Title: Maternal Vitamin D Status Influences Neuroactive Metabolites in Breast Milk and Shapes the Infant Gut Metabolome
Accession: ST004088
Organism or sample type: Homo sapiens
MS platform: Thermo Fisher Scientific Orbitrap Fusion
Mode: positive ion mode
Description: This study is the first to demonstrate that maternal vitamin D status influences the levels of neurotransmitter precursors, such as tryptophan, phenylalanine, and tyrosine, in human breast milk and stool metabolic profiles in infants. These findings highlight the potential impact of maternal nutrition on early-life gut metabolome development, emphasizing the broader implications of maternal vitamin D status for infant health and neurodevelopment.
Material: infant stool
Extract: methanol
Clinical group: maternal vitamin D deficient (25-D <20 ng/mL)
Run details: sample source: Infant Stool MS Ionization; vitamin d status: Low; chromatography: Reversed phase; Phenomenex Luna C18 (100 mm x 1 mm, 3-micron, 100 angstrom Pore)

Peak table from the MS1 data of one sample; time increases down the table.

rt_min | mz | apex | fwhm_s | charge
36.38 | 192.922 | 1.5e4 | 16 | -
36.39 | 371.260 | 1.5e4 | 8 | -
36.41 | 371.364 | 1.5e4 | 3 | -
36.44 | 369.319 | 1.7e4 | 4 | -
36.45 | 371.330 | 7.2e4 | 2 | -
36.46 | 371.300 | 7.0e4 | 12 | -
36.46 | 186.951 | 1.6e4 | 7 | -
36.47 | 115.964 | 1.2e5 | 3 | -
36.47 | 217.956 | 1.8e4 | 6 | -
36.47 | 158.965 | 1.7e4 | 23 | -
36.47 | 190.993 | 1.7e4 | 54 | -
36.50 | 115.964 | 1.2e5 | 4 | -
36.51 | 371.368 | 1.7e4 | 8 | -
36.55 | 293.855 | 4.9e4 | 71 | -
36.57 | 115.964 | 1.1e5 | 4 | -
36.60 | 371.340 | 1.8e4 | 3 | -
36.60 | 295.852 | 1.9e4 | 57 | -
36.61 | 371.332 | 7.3e4 | 10 | -
36.61 | 371.335 | 4.5e4 | 2 | -
36.63 | 371.301 | 6.5e4 | 5 | -
36.63 | 371.364 | 1.8e4 | 4 | -
36.65 | 176.952 | 1.9e4 | 52 | -
36.66 | 199.975 | 5.0e4 | 49 | -
36.67 | 201.976 | 8.4e4 | 30 | -
36.68 | 203.971 | 3.3e4 | 39 | -
36.68 | 115.964 | 1.1e5 | 16 | -
36.70 | 371.300 | 7.7e4 | 2 | 1
36.74 | 284.834 | 3.8e4 | 28 | -
36.74 | 302.800 | 2.9e4 | 10 | -
36.74 | 335.798 | 2.3e4 | 8 | -
36.74 | 317.829 | 1.6e4 | 10 | -
36.75 | 337.795 | 3.1e4 | 8 | -
36.75 | 304.797 | 2.4e4 | 11 | -
36.75 | 371.264 | 2.2e4 | 28 | -
36.75 | 339.792 | 2.1e4 | 8 | -
36.75 | 315.832 | 1.9e4 | 12 | -
36.76 | 176.927 | 3.6e4 | 19 | -
36.76 | 170.961 | 1.9e4 | 59 | -
36.76 | 314.825 | 1.8e4 | 11 | -
36.76 | 312.829 | 1.5e4 | 17 | -
36.77 | 371.300 | 7.0e4 | 10 | -
36.77 | 131.930 | 4.1e4 | 50 | -
36.77 | 149.940 | 3.0e4 | 32 | -
36.77 | 324.853 | 2.3e4 | 22 | -
36.77 | 286.831 | 2.2e4 | 25 | -
36.77 | 371.289 | 1.5e4 | 6 | 3
36.77 | 178.924 | 1.4e4 | 11 | -
36.78 | 371.344 | 1.8e4 | 6 | -
36.88 | 372.302 | 1.8e4 | 21 | -
36.92 | 371.329 | 9.3e4 | 40 | -
36.97 | 371.300 | 8.0e4 | 2 | -
36.97 | 203.971 | 8.0e4 | 16 | -
36.97 | 203.946 | 2.1e4 | 13 | -
36.97 | 371.340 | 2.0e4 | 30 | -
36.97 | 158.949 | 3.2e4 | 7 | -
36.97 | 175.952 | 1.9e4 | 12 | -
36.97 | 184.003 | 1.4e4 | 13 | -
36.99 | 321.882 | 1.6e4 | 10 | -
37.00 | 320.874 | 4.7e4 | 10 | -
37.00 | 371.336 | 3.6e4 | 3 | -
37.00 | 176.959 | 2.4e4 | 14 | -
37.00 | 371.265 | 1.9e4 | 8 | -
37.02 | 371.300 | 7.2e4 | 4 | 1
37.03 | 275.889 | 4.9e4 | 11 | -
37.03 | 220.937 | 1.5e4 | 8 | -
37.06 | 178.960 | 1.7e4 | 14 | -
37.17 | 371.353 | 1.5e4 | 9 | -
37.18 | 115.964 | 1.0e5 | 21 | -
37.23 | 141.983 | 4.7e4 | 20 | -
37.28 | 371.264 | 2.3e4 | 7 | -
37.32 | 371.341 | 1.8e4 | 7 | -
37.33 | 115.964 | 1.1e5 | 12 | -
37.36 | 371.301 | 7.6e4 | 25 | 1
37.44 | 183.989 | 1.6e4 | 71 | -
37.45 | 165.983 | 1.8e4 | 4 | -
37.49 | 371.300 | 7.8e4 | 6 | 1
37.52 | 115.964 | 1.1e5 | 6 | -
37.53 | 165.983 | 1.5e4 | 15 | -
37.54 | 371.366 | 1.7e4 | 16 | -
37.63 | 371.301 | 8.6e4 | 23 | -
37.64 | 371.335 | 3.2e4 | 5 | -
37.65 | 369.319 | 1.6e4 | 4 | -
37.67 | 115.964 | 1.1e5 | 12 | -
37.87 | 371.367 | 1.5e4 | 10 | -
37.96 | 371.300 | 7.4e4 | 7 | -
37.96 | 371.333 | 3.3e4 | 11 | -
37.97 | 371.228 | 1.4e4 | 19 | -
38.01 | 371.301 | 8.1e4 | 10 | 1
38.01 | 171.102 | 1.5e4 | 8 | -
38.06 | 115.964 | 1.1e5 | 23 | -
38.08 | 371.367 | 1.6e4 | 12 | -
38.14 | 372.303 | 1.7e4 | 8 | -
38.18 | 369.319 | 1.6e4 | 5 | -
38.22 | 171.102 | 1.5e4 | 14 | -
38.25 | 371.265 | 2.0e4 | 19 | -
38.27 | 165.983 | 1.5e4 | 41 | -
38.29 | 371.301 | 6.9e4 | 9 | 1
38.35 | 372.303 | 1.5e4 | 4 | -
38.39 | 371.300 | 7.9e4 | 8 | 1
38.40 | 371.366 | 1.7e4 | 14 | -
